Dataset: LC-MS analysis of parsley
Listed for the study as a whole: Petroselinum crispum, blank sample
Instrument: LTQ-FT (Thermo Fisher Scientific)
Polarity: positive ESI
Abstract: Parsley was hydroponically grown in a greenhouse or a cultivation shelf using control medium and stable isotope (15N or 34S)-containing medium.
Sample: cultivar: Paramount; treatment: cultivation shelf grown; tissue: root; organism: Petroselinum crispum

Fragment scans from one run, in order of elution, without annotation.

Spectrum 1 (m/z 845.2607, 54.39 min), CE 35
271.1785   32 | 343.2846   24 | 519.1258   28 | 531.2277   22 | 549.3087   22 | 606.4023   53 | 687.1243   18 | 697.3503   32 | 698.3365   25 | 715.3576   19 | 799.7385   34 | 801.2690   100 | 802.8508   38 | 808.8365   37 | 809.5057   21 | 815.1101   19 | 826.5139   57 | 827.5356   94

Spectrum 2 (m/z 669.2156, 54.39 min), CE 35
271.2264   19 | 287.2162   15 | 291.0759   10 | 323.3087   16 | 339.1870   7 | 341.1984   10 | 360.2715   10 | 475.2214   11 | 521.5282   14 | 537.1251   7 | 538.4239   7 | 576.4959   9 | 594.3321   14 | 603.1823   7 | 623.1422   11 | 650.6492   82 | 651.3807   100 | 652.6296   14

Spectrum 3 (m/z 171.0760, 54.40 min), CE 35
72.0394   7 | 72.9474   3 | 84.0484   6 | 88.9738   33 | 108.9324   6 | 111.0170   5 | 112.9868   5 | 115.0632   4 | 124.9513   4 | 126.0905   13 | 129.0148   24 | 129.9932   100 | 134.9802   3 | 143.1158   30 | 152.9746   35 | 154.0466   27 | 155.9890   7

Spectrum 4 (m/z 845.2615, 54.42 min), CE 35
271.1081   20 | 301.2374   19 | 343.1517   57 | 365.1789   20 | 413.0132   26 | 519.1434   24 | 531.3809   36 | 584.4197   18 | 687.3479   19 | 698.5008   20 | 715.5372   39 | 716.3740   41 | 767.1667   23 | 801.2796   93 | 815.1830   32 | 826.3542   100 | 827.3925   43 | 830.0724   22

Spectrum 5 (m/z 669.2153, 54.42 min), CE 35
271.0609   13 | 323.2713   35 | 341.1211   11 | 451.4100   8 | 463.4196   7 | 474.8001   15 | 496.1457   7 | 501.3615   7 | 503.1929   8 | 521.5709   15 | 522.3447   8 | 539.2527   23 | 540.5178   12 | 588.8747   8 | 593.5792   9 | 648.2287   13 | 650.6905   100 | 651.3452   63

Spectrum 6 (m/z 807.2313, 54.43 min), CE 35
271.0934   100 | 519.2285   77 | 520.2565   4 | 559.4362   13 | 788.3416   4 | 789.3662   5

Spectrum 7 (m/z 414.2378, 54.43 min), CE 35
350.3499   12 | 352.3412   5 | 368.2788   6 | 396.3247   100

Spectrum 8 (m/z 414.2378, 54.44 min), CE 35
350.3342   14 | 352.4196   5 | 368.2765   6 | 396.2875   100

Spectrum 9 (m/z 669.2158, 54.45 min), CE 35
259.1024   10 | 271.2497   22 | 291.1763   17 | 323.1547   35 | 341.2736   11 | 475.1343   16 | 521.8760   10 | 522.5840   14 | 539.3861   32 | 575.8195   22 | 593.4759   27 | 594.5463   44 | 624.3294   21 | 625.4899   15 | 632.9225   20 | 650.8271   100 | 651.5294   85 | 659.6453   18

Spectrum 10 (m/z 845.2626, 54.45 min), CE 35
271.1933   100 | 343.1687   34 | 513.4540   29 | 519.1271   82 | 531.2612   28 | 549.2317   34 | 590.0345   23 | 669.3609   30 | 682.5368   23 | 724.8983   30 | 779.1564   23 | 790.3371   25 | 794.6043   36 | 797.3479   33 | 801.4661   86 | 813.7960   25 | 826.5637   73 | 827.5367   82

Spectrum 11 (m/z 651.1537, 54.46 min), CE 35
271.1085   100 | 433.0930   4 | 519.1739   62 | 565.1694   6

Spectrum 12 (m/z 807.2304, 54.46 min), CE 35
271.0839   100 | 272.0316   3 | 433.2733   3 | 519.1760   83 | 520.2808   5 | 541.2919   4 | 559.2404   15 | 788.2873   6 | 789.4000   6

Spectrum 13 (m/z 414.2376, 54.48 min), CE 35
350.3159   14 | 352.3554   4 | 368.2520   6 | 396.3011   100

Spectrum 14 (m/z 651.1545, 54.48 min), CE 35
271.1051   100 | 433.1887   5 | 475.1880   4 | 519.1467   61 | 565.2183   5

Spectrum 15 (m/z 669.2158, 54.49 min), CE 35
311.7696   10 | 321.3835   16 | 323.2229   37 | 341.2871   13 | 406.4939   9 | 460.2470   11 | 475.0138   15 | 507.0651   9 | 511.3661   11 | 539.4239   24 | 594.4979   21 | 607.3237   9 | 609.2013   8 | 625.3667   31 | 632.5950   11 | 633.4158   22 | 650.4122   38 | 651.3562   100

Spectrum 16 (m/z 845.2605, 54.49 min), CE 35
271.0935   48 | 343.2615   28 | 349.2881   22 | 457.4872   24 | 519.1951   77 | 520.3718   25 | 531.6566   37 | 572.1959   31 | 665.4504   60 | 673.8613   23 | 697.1484   39 | 715.0039   36 | 799.0792   37 | 801.2643   79 | 812.1839   58 | 826.4277   100 | 827.3848   73 | 835.5433   25

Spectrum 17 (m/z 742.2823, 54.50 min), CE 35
546.4008   5 | 577.4412   5 | 594.3394   5 | 595.3947   21 | 612.3089   3 | 706.3316   34 | 723.7980   25 | 724.5227   100

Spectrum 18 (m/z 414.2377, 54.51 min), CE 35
350.3174   12 | 352.4183   5 | 368.3000   6 | 396.3000   100

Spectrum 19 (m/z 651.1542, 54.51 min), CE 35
271.0961   100 | 433.1799   5 | 475.2317   4 | 519.1759   65 | 565.3090   5

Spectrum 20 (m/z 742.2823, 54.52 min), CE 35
546.3522   5 | 577.4271   7 | 594.3029   5 | 595.4058   16 | 706.3137   30 | 724.3496   100

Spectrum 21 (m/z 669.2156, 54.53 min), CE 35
271.1233   11 | 316.9838   11 | 323.2410   31 | 341.3323   20 | 361.2458   14 | 411.2239   9 | 521.4030   7 | 538.3190   21 | 539.5131   25 | 548.4534   7 | 576.4453   9 | 606.4717   8 | 607.5976   18 | 625.1999   18 | 631.0557   7 | 633.3680   8 | 650.6209   48 | 651.4258   100

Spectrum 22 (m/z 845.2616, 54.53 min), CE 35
271.0829   81 | 343.2726   27 | 476.1115   15 | 519.2147   32 | 540.7039   12 | 609.4177   16 | 614.1592   13 | 651.4222   12 | 740.2531   12 | 760.0165   22 | 771.6699   13 | 783.0350   14 | 813.8298   16 | 814.8307   31 | 816.7802   13 | 826.6017   100 | 827.3640   32 | 828.0216   12

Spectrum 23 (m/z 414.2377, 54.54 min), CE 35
350.3089   12 | 352.3323   5 | 368.2946   7 | 396.2787   100

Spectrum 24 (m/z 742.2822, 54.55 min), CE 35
417.3341   4 | 546.4194   5 | 577.4384   7 | 594.4100   3 | 595.3876   16 | 612.5065   3 | 706.4560   34 | 723.7634   14 | 724.4859   100

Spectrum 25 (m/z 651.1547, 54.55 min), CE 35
271.1094   100 | 433.1871   6 | 519.2704   64 | 565.1782   5

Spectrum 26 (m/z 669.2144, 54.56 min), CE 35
278.3088   28 | 287.2837   15 | 360.2894   17 | 437.4362   19 | 461.2615   19 | 526.3891   13 | 538.4893   15 | 539.5880   55 | 540.3585   39 | 624.7643   22 | 625.3892   19 | 631.0732   16 | 637.3214   16 | 638.2068   24 | 650.3032   69 | 651.2836   100 | 653.2349   38 | 659.5092   13

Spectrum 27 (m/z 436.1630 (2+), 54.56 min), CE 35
234.2369   7 | 308.2247   33 | 320.1335   5 | 362.8144   100 | 371.7571   45 | 372.4395   8 | 398.7486   20 | 407.1362   14 | 417.4395   13 | 418.4398   7 | 427.0786   13 | 427.7447   5 | 564.3605   14 | 566.3557   7 | 590.3262   4 | 595.5017   5 | 598.2260   4 | 636.4467   5

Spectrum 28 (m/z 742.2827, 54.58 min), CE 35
546.3684   6 | 577.3852   5 | 594.5225   4 | 595.3759   16 | 706.4053   35 | 723.4127   7 | 724.3867   100

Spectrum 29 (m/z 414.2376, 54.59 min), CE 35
207.1853   3 | 241.0377   4 | 350.3798   11 | 352.3896   4 | 368.1683   10 | 396.2180   100

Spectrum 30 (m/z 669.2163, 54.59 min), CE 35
323.1389   14 | 506.0493   18 | 539.3099   27 | 548.5067   15 | 578.7587   13 | 579.5140   25 | 580.3768   19 | 594.5367   22 | 606.4001   15 | 611.2291   16 | 614.7393   21 | 625.1690   15 | 625.7956   27 | 628.4700   16 | 632.3825   33 | 639.1694   24 | 650.4547   32 | 651.3625   100

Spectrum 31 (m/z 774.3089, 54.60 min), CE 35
573.4036   7 | 591.4438   5 | 609.3997   19 | 626.5035   4 | 627.4558   15 | 645.3919   4 | 681.4186   3 | 720.2707   6 | 738.3207   52 | 755.7996   36 | 756.4844   100

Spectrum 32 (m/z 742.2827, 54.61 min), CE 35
417.3981   4 | 546.4294   5 | 577.4495   6 | 595.3846   15 | 612.4138   4 | 706.3932   32 | 724.3221   100

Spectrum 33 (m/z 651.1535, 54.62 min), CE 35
271.0927   100 | 433.1639   5 | 519.1682   63 | 565.2463   5

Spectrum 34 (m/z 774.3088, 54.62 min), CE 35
573.3290   4 | 591.4250   3 | 609.4575   13 | 626.3629   4 | 627.4257   14 | 644.9984   8 | 681.3942   3 | 720.3134   7 | 737.7393   4 | 738.4775   40 | 755.5123   14 | 756.3939   100

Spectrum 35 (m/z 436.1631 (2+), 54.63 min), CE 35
179.0138   3 | 234.1700   4 | 308.1123   24 | 320.2451   5 | 354.3297   4 | 362.7795   100 | 371.7498   38 | 392.2581   4 | 398.6924   18 | 407.2007   8 | 417.3096   9 | 418.3158   4 | 427.4167   13 | 564.2401   16 | 566.3279   3 | 590.2388   6 | 595.2962   5 | 742.2629   3

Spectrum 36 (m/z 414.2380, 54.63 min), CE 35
207.1211   7 | 208.0015   4 | 240.9627   10 | 350.3575   9 | 368.2646   13 | 378.2632   4 | 396.2110   100

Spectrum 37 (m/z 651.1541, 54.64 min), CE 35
271.0951   100 | 433.1987   5 | 519.2485   65 | 565.1965   5

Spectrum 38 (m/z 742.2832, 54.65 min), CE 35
417.3900   4 | 546.4199   5 | 577.4460   9 | 594.5933   8 | 595.3432   18 | 612.3657   5 | 613.3342   4 | 706.3744   33 | 723.4992   8 | 724.4235   100

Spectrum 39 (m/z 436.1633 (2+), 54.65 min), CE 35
179.0254   3 | 298.5333   3 | 308.1741   20 | 320.1427   5 | 362.6939   100 | 363.3273   15 | 371.8551   30 | 392.2636   3 | 398.7941   21 | 407.2281   7 | 417.2805   7 | 418.2443   5 | 427.1818   7 | 427.8962   5 | 564.2856   11 | 566.3069   5 | 590.2563   6 | 595.3864   4

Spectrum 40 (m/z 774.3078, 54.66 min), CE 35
591.3420   5 | 608.7717   3 | 609.5208   16 | 626.8511   6 | 627.5093   12 | 645.3740   9 | 699.3243   3 | 720.3634   7 | 738.4677   53 | 755.6696   15 | 756.3358   100

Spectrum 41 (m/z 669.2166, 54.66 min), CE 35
278.2830   17 | 323.0938   28 | 339.1876   26 | 341.3341   20 | 357.2651   15 | 379.1383   16 | 420.6624   13 | 493.2565   41 | 515.4114   17 | 521.7736   17 | 594.8253   22 | 603.6577   28 | 622.7983   15 | 624.4792   27 | 625.3870   19 | 635.0023   14 | 650.5277   46 | 651.4445   100

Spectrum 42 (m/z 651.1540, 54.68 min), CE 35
271.0745   100 | 433.1423   6 | 519.1966   60 | 565.2048   5

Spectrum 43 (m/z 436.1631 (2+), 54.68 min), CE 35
234.2014   3 | 308.0698   20 | 320.1606   4 | 362.7339   100 | 371.7263   27 | 398.7825   17 | 407.1458   8 | 417.2445   7 | 418.3415   4 | 427.4861   9 | 564.3828   12 | 566.3326   4 | 590.2421   5 | 595.2913   5 | 636.3998   4 | 719.3342   3 | 742.4550   4

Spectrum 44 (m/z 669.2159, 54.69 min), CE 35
278.3109   19 | 301.2551   20 | 341.3151   19 | 362.3585   17 | 459.5018   18 | 491.2630   22 | 493.3412   26 | 501.2729   19 | 522.7321   48 | 539.4271   18 | 594.4864   34 | 610.5673   21 | 624.3068   38 | 625.2816   19 | 636.5411   22 | 642.4946   17 | 650.4709   81 | 651.4265   100

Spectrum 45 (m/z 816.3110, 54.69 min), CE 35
651.3804   3 | 668.2890   13 | 669.3774   26 | 685.6733   5 | 686.3436   15 | 687.4244   21 | 780.4461   6 | 797.5425   21 | 798.4886   100

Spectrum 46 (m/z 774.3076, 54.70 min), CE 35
274.0503   3 | 431.3474   4 | 499.4468   5 | 549.3677   4 | 555.1794   3 | 573.5794   4 | 609.4772   24 | 626.4290   3 | 627.3620   22 | 645.3151   13 | 681.2202   3 | 699.4188   4 | 702.3879   3 | 720.3696   7 | 737.8624   16 | 738.4989   51 | 755.7700   25 | 756.4140   100

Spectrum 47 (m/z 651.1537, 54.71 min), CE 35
271.0865   100 | 433.0725   5 | 519.1984   65 | 565.2818   5

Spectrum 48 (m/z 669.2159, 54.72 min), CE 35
278.1696   19 | 291.2480   25 | 323.2695   71 | 339.1031   19 | 380.2631   37 | 435.4969   18 | 491.3061   23 | 501.6854   19 | 515.4741   21 | 522.1551   27 | 539.1855   21 | 576.2114   19 | 622.6630   21 | 624.3887   47 | 625.3747   22 | 631.7064   17 | 650.4421   42 | 651.3965   100

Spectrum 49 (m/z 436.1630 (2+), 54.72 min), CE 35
179.0703   3 | 234.1085   3 | 308.2557   19 | 320.1977   5 | 362.7474   100 | 371.8001   24 | 398.6959   11 | 407.2361   6 | 417.3442   7 | 418.3552   3 | 427.1801   8 | 564.3229   9 | 590.2877   5 | 595.3245   4 | 719.2405   4

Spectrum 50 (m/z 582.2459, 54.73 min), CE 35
274.1158   5 | 295.1877   8 | 389.2424   7 | 409.3469   3 | 417.2654   15 | 427.2820   15 | 428.1921   3 | 435.2363   100 | 452.4809   8 | 453.3203   14 | 507.3561   14 | 546.3832   4 | 563.5043   7 | 564.3040   15

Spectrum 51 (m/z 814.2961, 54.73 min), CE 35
435.3463   3 | 564.3876   8 | 575.3740   3 | 592.3280   10 | 610.3112   20 | 649.4620   8 | 650.4731   9 | 667.3544   72 | 668.1929   4 | 684.6955   10 | 685.3185   100 | 721.2985   6 | 739.4944   8 | 778.3107   4 | 796.4022   88

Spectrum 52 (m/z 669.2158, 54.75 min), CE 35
278.3154   20 | 291.2867   14 | 323.2045   48 | 341.1991   15 | 380.3248   21 | 463.5228   17 | 491.4670   12 | 539.0955   12 | 588.5285   21 | 600.0693   13 | 618.9751   17 | 624.7016   14 | 632.5015   31 | 633.4852   29 | 640.2817   13 | 650.3878   40 | 651.4570   100 | 659.4758   12

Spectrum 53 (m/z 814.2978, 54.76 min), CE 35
564.3635   5 | 592.3155   13 | 610.3096   18 | 649.3871   7 | 650.4831   8 | 667.3437   71 | 685.3494   100 | 721.3483   6 | 739.4470   8 | 796.4296   76

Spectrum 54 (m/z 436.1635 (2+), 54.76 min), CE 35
308.1607   15 | 320.2742   4 | 362.7912   100 | 371.7308   22 | 398.7613   11 | 407.2579   6 | 417.2864   7 | 418.3951   4 | 564.2233   6 | 590.2658   6 | 595.3536   4 | 719.3257   3

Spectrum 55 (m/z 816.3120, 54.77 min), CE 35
593.5542   5 | 611.3422   4 | 651.4290   4 | 667.4495   5 | 668.4237   16 | 669.3615   23 | 685.5092   6 | 686.3329   27 | 687.3963   21 | 780.4442   4 | 797.3575   19 | 798.4196   100

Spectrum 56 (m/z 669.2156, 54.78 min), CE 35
278.3040   17 | 291.2173   34 | 323.1645   100 | 341.2466   36 | 380.3599   20 | 490.6695   48 | 491.4016   30 | 539.4858   21 | 592.3679   17 | 594.4073   34 | 602.9556   17 | 606.4565   23 | 621.2465   24 | 625.5366   19 | 632.5415   44 | 633.5671   38 | 650.3748   71 | 651.3433   89

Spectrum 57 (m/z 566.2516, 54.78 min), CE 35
271.1047   3 | 388.3025   100 | 548.4598   4

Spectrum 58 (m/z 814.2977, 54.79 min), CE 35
564.3561   5 | 592.4205   11 | 610.3916   19 | 649.4255   6 | 650.3661   7 | 667.4085   63 | 685.2979   100 | 721.3201   6 | 739.4469   6 | 796.4606   72

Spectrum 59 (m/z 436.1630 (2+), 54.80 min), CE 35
308.1410   19 | 320.2285   5 | 362.7525   100 | 371.6840   22 | 398.7504   12 | 407.1797   5 | 417.2242   7 | 418.4247   4 | 427.0654   6 | 427.6988   5 | 564.3367   7 | 590.2453   7 | 595.3762   4 | 719.2690   3

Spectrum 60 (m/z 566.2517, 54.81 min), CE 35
388.2999   100 | 548.3671   4

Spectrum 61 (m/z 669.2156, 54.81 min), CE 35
291.3002   17 | 321.2203   51 | 323.1924   100 | 341.2266   32 | 357.2274   41 | 488.2614   20 | 490.5059   18 | 491.3434   40 | 501.5285   26 | 522.6604   21 | 539.4509   18 | 585.9472   17 | 595.2800   21 | 621.2740   16 | 632.7958   27 | 633.4344   24 | 650.4655   68 | 651.3356   98

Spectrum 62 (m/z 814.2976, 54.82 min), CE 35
564.3042   5 | 592.3618   9 | 610.3386   19 | 649.3889   6 | 650.3466   7 | 667.3581   71 | 685.2935   100 | 721.3806   5 | 739.4613   9 | 778.3766   3 | 796.3679   68

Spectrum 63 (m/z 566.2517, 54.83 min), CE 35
388.2939   100 | 389.3746   26

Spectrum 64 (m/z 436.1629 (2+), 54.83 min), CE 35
308.1578   17 | 320.1928   4 | 362.7299   100 | 371.7442   25 | 398.7339   13 | 407.2950   4 | 417.3292   6 | 418.4906   4 | 427.4632   8 | 564.3493   10 | 590.3317   6 | 595.3487   4 | 719.2779   5

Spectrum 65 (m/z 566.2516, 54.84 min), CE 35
388.3120   100 | 548.3547   3

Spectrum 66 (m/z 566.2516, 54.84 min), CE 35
388.3074   100 | 389.3269   23 | 548.3680   3

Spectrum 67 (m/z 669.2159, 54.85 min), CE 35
278.3338   10 | 323.0834   22 | 341.2763   22 | 390.7098   10 | 437.3179   13 | 463.4911   17 | 490.3134   8 | 491.6669   10 | 507.2751   8 | 513.0915   12 | 540.3157   9 | 612.4282   16 | 615.2405   19 | 621.0972   11 | 633.4332   9 | 637.7186   12 | 650.2955   34 | 651.3884   100

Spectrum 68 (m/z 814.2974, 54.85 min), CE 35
564.3509   4 | 592.3150   9 | 610.2293   17 | 649.4479   4 | 650.3901   6 | 667.3606   57 | 685.3057   100 | 721.3328   5 | 739.3797   6 | 796.3685   63

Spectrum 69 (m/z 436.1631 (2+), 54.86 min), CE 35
308.2025   16 | 320.1695   4 | 362.7326   100 | 371.7157   21 | 398.7031   11 | 407.1902   4 | 417.3211   5 | 427.5019   5 | 564.2115   8 | 590.2305   5 | 595.3371   3 | 719.3696   4

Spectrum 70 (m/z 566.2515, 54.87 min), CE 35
388.2984   100 | 548.3478   4

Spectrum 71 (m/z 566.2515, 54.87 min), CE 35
388.3299   100 | 389.3705   25 | 548.3807   3

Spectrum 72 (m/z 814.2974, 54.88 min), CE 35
564.3268   4 | 592.3372   11 | 610.3251   18 | 649.3386   4 | 650.3695   6 | 667.3760   69 | 685.4070   100 | 721.4096   4 | 739.4690   8 | 796.3692   63

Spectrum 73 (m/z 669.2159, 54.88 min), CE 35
249.3072   11 | 278.1245   18 | 284.0955   8 | 323.2020   25 | 377.1858   11 | 396.3791   12 | 491.4632   30 | 521.2553   11 | 539.4883   16 | 593.5833   10 | 615.4423   9 | 625.4402   10 | 632.7447   23 | 635.5252   11 | 638.1465   8 | 650.4886   25 | 651.4197   100 | 659.7507   16

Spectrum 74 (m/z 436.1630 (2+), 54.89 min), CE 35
308.1273   19 | 320.2536   4 | 362.7898   100 | 371.7633   19 | 398.6131   8 | 417.2754   4 | 427.0668   4 | 564.3006   7 | 590.3072   6 | 719.2162   5
